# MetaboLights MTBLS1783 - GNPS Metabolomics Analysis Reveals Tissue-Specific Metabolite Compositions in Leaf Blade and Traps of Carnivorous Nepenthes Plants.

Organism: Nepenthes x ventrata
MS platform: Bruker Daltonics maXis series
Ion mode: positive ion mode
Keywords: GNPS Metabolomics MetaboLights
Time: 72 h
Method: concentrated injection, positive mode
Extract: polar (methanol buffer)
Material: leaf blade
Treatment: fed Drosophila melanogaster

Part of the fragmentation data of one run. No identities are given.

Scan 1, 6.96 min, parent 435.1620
107.0478:14 / 133.0672:11 / 167.0701:46 / 172.0539:13 / 173.0583:17 / 174.0624:11 / 179.0399:11 / 181.0534:20 / 183.0590:11 / 187.0737:10 / 200.0481:14 / 218.0556:12 / 233.0797:100 / 263.0906:13 / 264.0522:21 / 265.0777:10 / 284.0637:29 / 284.0946:10 / 298.0857:12 / 308.1106:10 / 309.0694:10 / 313.0706:11

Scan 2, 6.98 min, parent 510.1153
77.0528:12 / 111.0408:11 / 123.0440:38 / 127.0375:16 / 135.0437:14 / 139.0371:41 / 147.0441:12 / 147.0584:12 / 151.0399:11 / 153.0193:100 / 188.0256:12 / 206.0368:16 / 247.0595:25 / 264.0521:25 / 271.0537:11 / 273.0600:20 / 358.0908:18 / 405.0591:17 / 407.0883:12 / 409.0889:17 / 427.1027:14 / 435.0703:21

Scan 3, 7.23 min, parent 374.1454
59.0544:2 / 63.0902:2 / 73.0311:3 / 76.0991:3 / 85.0273:7 / 118.1412:4 / 121.0441:2 / 122.8995:2 / 137.0593:3 / 149.0224:100 / 150.0271:7 / 177.0529:19 / 178.0574:4 / 181.0447:2 / 195.0631:14 / 196.0711:4 / 243.0687:3 / 316.0690:3

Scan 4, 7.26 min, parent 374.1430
121.0308:4 / 145.0470:2 / 149.0227:100 / 149.0541:4 / 150.0273:11 / 167.0390:2 / 177.0541:14 / 180.0831:2 / 195.0661:16

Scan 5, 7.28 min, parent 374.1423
121.0284:4 / 121.0386:3 / 149.0227:100 / 150.0246:11 / 177.0549:8 / 195.0634:12 / 196.0687:2 / 316.0811:2

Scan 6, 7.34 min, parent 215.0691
91.0547:27 / 115.0534:66 / 116.0612:32 / 128.9872:10 / 131.0488:9 / 131.0814:11 / 141.0005:10 / 141.0688:29 / 144.0574:30 / 145.0631:16 / 157.0646:10 / 158.0737:14 / 159.0811:44 / 160.0811:11 / 161.0571:9 / 171.0439:31 / 187.0750:100 / 187.1712:9 / 199.9542:10 / 200.0461:42 / 201.0567:10 / 215.0719:69

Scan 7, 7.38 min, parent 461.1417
107.0478:100 / 162.0977:8 / 173.0567:8 / 205.0464:17 / 206.0631:10 / 207.0625:8 / 215.0188:8 / 235.0594:15 / 245.0829:9 / 254.9976:8 / 263.0724:10 / 273.0687:8 / 277.0726:8 / 291.0654:7 / 301.0907:10 / 309.0752:20 / 342.1370:9 / 395.1140:11 / 423.6647:10 / 443.1218:7 / 444.1352:9 / 461.1473:51

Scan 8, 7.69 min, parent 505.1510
97.0270:4 / 109.1009:6 / 127.0431:5 / 135.1151:9 / 153.1282:4 / 155.0361:6 / 159.1156:4 / 163.0374:4 / 180.0819:5 / 181.0485:10 / 194.1580:7 / 196.0769:5 / 208.0728:6 / 211.1700:12 / 269.1087:4 / 280.0912:5 / 299.1043:7 / 343.0944:100 / 343.7124:4 / 344.1033:18 / 399.0706:4 / 473.1630:6

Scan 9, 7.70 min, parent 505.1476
123.1125:9 / 140.1148:6 / 141.1298:6 / 157.0894:10 / 193.1694:7 / 203.0670:8 / 208.0757:9 / 211.1654:10 / 226.0808:14 / 260.0327:9 / 279.0891:8 / 301.0891:8 / 315.0990:16 / 324.0389:13 / 324.1330:7 / 343.0967:100 / 343.2926:6 / 344.0997:25 / 353.0964:5 / 363.9000:10 / 447.9479:6 / 505.1455:10

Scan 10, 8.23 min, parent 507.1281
153.0188:9 / 208.0741:11 / 229.0483:5 / 263.0476:11 / 273.0827:8 / 282.1018:4 / 285.0698:4 / 317.0795:38 / 318.0904:17 / 343.0850:4 / 345.0748:100 / 345.3313:4 / 346.0815:13 / 346.1336:3 / 347.0773:6 / 378.0799:5

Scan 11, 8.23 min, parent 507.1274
127.0374:9 / 152.0685:8 / 153.0260:7 / 163.1144:6 / 226.0668:6 / 227.1041:7 / 239.0852:8 / 281.0483:6 / 290.0930:10 / 317.0783:68 / 318.0851:15 / 328.7535:5 / 332.6560:9 / 343.0693:5 / 344.0754:7 / 345.0754:100 / 345.1304:7 / 345.1678:5 / 346.0861:9 / 347.0800:10 / 449.1642:6 / 507.1278:10

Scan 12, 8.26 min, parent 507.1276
97.0641:4 / 152.0627:3 / 191.1040:3 / 206.0977:3 / 228.1179:2 / 243.1314:2 / 261.8581:3 / 289.0883:3 / 297.0503:2 / 310.2912:4 / 317.0806:50 / 318.0848:10 / 343.0781:5 / 344.0762:2 / 344.1791:3 / 344.9343:3 / 345.0751:100 / 346.0774:24 / 347.0833:5 / 349.1752:2 / 361.0810:3 / 507.1282:16

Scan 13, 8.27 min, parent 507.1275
85.0307:2 / 109.0283:2 / 167.0658:2 / 179.1040:3 / 202.0728:2 / 215.0589:2 / 248.9749:2 / 289.0917:2 / 316.0132:2 / 317.0819:41 / 318.0825:4 / 318.1440:2 / 319.0862:4 / 329.0656:2 / 344.0875:2 / 345.0744:100 / 346.0776:15 / 347.0833:10 / 375.1955:2 / 404.0823:2 / 475.1028:2 / 507.1211:8

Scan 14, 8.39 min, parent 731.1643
123.0438:24 / 124.0469:13 / 127.0376:16 / 138.0223:11 / 153.0184:100 / 163.0381:22 / 191.0340:15 / 201.0558:11 / 233.0470:23 / 271.0582:36 / 289.0703:16 / 290.0789:13 / 303.0475:12 / 305.0938:10 / 325.1212:12 / 389.0751:15 / 407.0762:16 / 409.0919:15 / 433.0925:21 / 559.1097:15 / 592.1136:13 / 731.1605:19

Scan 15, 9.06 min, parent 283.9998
108.9492:15 / 113.0544:16 / 131.0493:46 / 132.0503:13 / 153.0169:15 / 172.9703:16 / 190.9792:17 / 208.9939:13 / 214.9799:14 / 228.9735:16 / 231.9819:36 / 232.9870:33 / 241.9791:36 / 242.9785:34 / 247.9735:14 / 260.9846:100 / 270.9814:54 / 271.9814:31 / 274.9625:61 / 278.9953:25 / 279.9991:16 / 284.0004:23

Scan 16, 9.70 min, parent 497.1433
71.0117:5 / 81.0709:8 / 107.0830:6 / 123.0439:11 / 130.0474:4 / 139.0383:100 / 140.0450:12 / 147.0475:5 / 161.0228:5 / 175.0440:5 / 190.0577:7 / 193.0467:5 / 207.0649:19 / 208.0694:4 / 235.0586:4 / 241.0873:6 / 247.0246:8 / 279.7574:3 / 359.2511:7 / 372.0317:4 / 449.0523:4

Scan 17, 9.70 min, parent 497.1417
119.0496:5 / 123.0440:11 / 125.0862:4 / 127.0378:6 / 138.9372:8 / 139.0383:100 / 140.0411:6 / 147.0371:3 / 151.0384:3 / 175.0401:11 / 176.0395:4 / 186.8720:4 / 191.0651:4 / 207.0667:11 / 246.0370:4 / 259.0156:3 / 267.0678:3 / 273.0733:12 / 284.0468:3 / 300.1234:4 / 461.3574:4 / 479.1162:3

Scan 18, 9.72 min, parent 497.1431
47.9503:4 / 111.0418:3 / 123.0423:5 / 132.8968:3 / 134.8970:4 / 139.0394:100 / 140.0421:11 / 147.0422:3 / 158.0388:3 / 175.0411:8 / 181.1270:3 / 207.0650:10 / 213.0497:4 / 214.0622:2 / 216.0706:3 / 225.0684:3 / 251.1162:3 / 271.0590:2 / 273.0716:4 / 327.1037:3 / 371.1071:3 / 481.0658:2

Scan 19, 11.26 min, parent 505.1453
145.1008:7 / 153.0558:6 / 238.0425:6 / 301.0791:6 / 314.0970:6 / 315.0887:5 / 317.1219:7 / 330.0796:7 / 343.0966:100 / 344.0636:5 / 344.0975:20 / 344.1353:3 / 345.0798:25 / 345.3172:4 / 363.0898:8 / 505.1435:11

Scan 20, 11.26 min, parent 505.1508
57.0331:6 / 83.0478:5 / 146.1053:7 / 151.0369:4 / 161.0968:4 / 292.1649:8 / 313.2243:4 / 316.1118:5 / 317.0779:6 / 317.8717:5 / 325.0863:3 / 329.0926:4 / 332.6607:5 / 342.0939:4 / 342.9648:6 / 343.0958:100 / 344.0999:17 / 345.0818:12 / 416.0929:4 / 471.2838:4 / 476.1722:4 / 505.1560:3

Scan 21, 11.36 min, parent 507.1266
122.0691:8 / 137.1467:5 / 167.0704:4 / 189.0616:5 / 208.0715:6 / 236.0486:4 / 256.0412:5 / 257.0400:4 / 258.0503:7 / 261.0883:5 / 289.0916:5 / 301.0696:6 / 317.0800:12 / 317.1164:4 / 318.0827:13 / 318.1128:8 / 343.0944:36 / 344.1022:22 / 345.0754:100 / 346.0887:8 / 357.1454:5 / 507.1261:13

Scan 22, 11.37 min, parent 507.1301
55.0162:5 / 91.0546:5 / 229.0470:6 / 303.0741:6 / 309.0782:7 / 317.0812:23 / 318.0865:7 / 321.2029:3 / 327.9957:6 / 340.0923:4 / 343.0996:20 / 344.0967:13 / 345.0751:100 / 345.1912:4 / 346.0819:21 / 346.1146:4 / 401.0631:4 / 411.0177:4 / 415.0809:3 / 488.2571:3 / 505.1591:3 / 507.1257:18

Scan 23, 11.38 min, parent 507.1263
123.0844:5 / 150.0566:5 / 152.9847:5 / 161.0969:5 / 187.0741:6 / 201.0587:6 / 274.0841:4 / 279.9293:5 / 287.0722:3 / 316.1028:4 / 317.0801:67 / 318.0769:14 / 319.0893:6 / 337.2958:3 / 343.0959:23 / 344.0995:13 / 345.0755:100 / 346.0810:16 / 347.0832:15 / 387.1064:5 / 447.1002:4 / 507.1289:23

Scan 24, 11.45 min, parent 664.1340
113.0224:7 / 117.0501:12 / 149.0599:8 / 189.0760:7 / 223.1286:7 / 251.1655:5 / 253.0723:6 / 257.2308:9 / 342.0542:6 / 362.0669:6 / 415.0530:7 / 415.0963:5 / 439.1998:5 / 452.1660:7 / 467.0761:5 / 488.0976:100 / 489.1026:45 / 490.1081:5 / 502.3337:9 / 508.2720:6 / 539.1534:7 / 664.1242:10

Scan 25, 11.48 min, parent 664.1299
75.9971:5 / 122.0543:7 / 131.0271:7 / 153.0172:5 / 173.0612:6 / 198.0526:5 / 233.0082:5 / 273.0364:9 / 312.1288:6 / 314.1264:5 / 333.1192:5 / 334.0708:7 / 362.0772:6 / 420.1375:7 / 471.0936:6 / 473.1919:6 / 488.0985:100 / 489.1051:28 / 490.1071:9 / 502.3357:10 / 504.3349:9 / 664.1237:19

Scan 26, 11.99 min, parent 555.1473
137.0577:4 / 208.0735:4 / 256.0855:4 / 271.0752:3 / 314.0446:4 / 316.0729:4 / 316.1031:2 / 317.0809:100 / 317.1167:6 / 318.0760:6 / 321.0998:3 / 331.0938:4 / 343.0541:6 / 344.0643:2 / 349.1047:16 / 350.1128:5 / 375.0860:7 / 393.0969:50 / 393.1879:3 / 394.0994:11 / 424.1272:6 / 555.1556:7

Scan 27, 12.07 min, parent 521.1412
101.0598:5 / 163.0406:7 / 165.0642:8 / 208.1143:6 / 235.0601:7 / 286.3527:6 / 317.0787:100 / 318.0825:23 / 318.6705:5 / 329.0762:9 / 331.1010:5 / 332.1032:9 / 343.0913:7 / 359.0922:52 / 360.0960:11 / 361.1102:27 / 366.1862:7 / 369.0550:5 / 419.0713:8 / 471.0681:6

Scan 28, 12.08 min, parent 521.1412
85.0255:7 / 135.0390:4 / 145.0478:6 / 151.0409:4 / 168.0737:5 / 181.0462:4 / 197.1340:5 / 226.0854:4 / 235.0594:4 / 308.2722:6 / 315.1045:6 / 316.0709:7 / 317.0822:100 / 318.0862:8 / 332.1008:8 / 343.0916:6 / 343.1189:5 / 345.0366:7 / 359.0905:59 / 360.0957:33 / 454.1186:6 / 521.1426:11

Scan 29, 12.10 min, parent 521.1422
145.0480:6 / 151.0368:5 / 163.0392:7 / 229.8094:3 / 287.1137:4 / 289.0831:6 / 316.0706:13 / 316.1048:3 / 317.0822:85 / 318.0835:9 / 319.0926:5 / 331.0955:11 / 332.0947:4 / 336.3245:5 / 343.0917:4 / 343.1183:4 / 359.0920:100 / 360.0958:16 / 361.0547:4 / 361.1003:11 / 483.2726:4 / 521.1417:6

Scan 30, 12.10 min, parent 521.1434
86.0961:3 / 99.0416:4 / 103.0539:5 / 109.0286:4 / 133.0635:3 / 195.0624:5 / 220.9868:3 / 272.0844:3 / 287.1060:3 / 306.9856:3 / 315.1043:4 / 316.0749:5 / 317.0784:85 / 318.0825:22 / 343.0917:5 / 359.0916:100 / 359.1363:9 / 360.0912:34 / 361.1012:10 / 362.1117:10 / 504.0763:5 / 521.1465:8
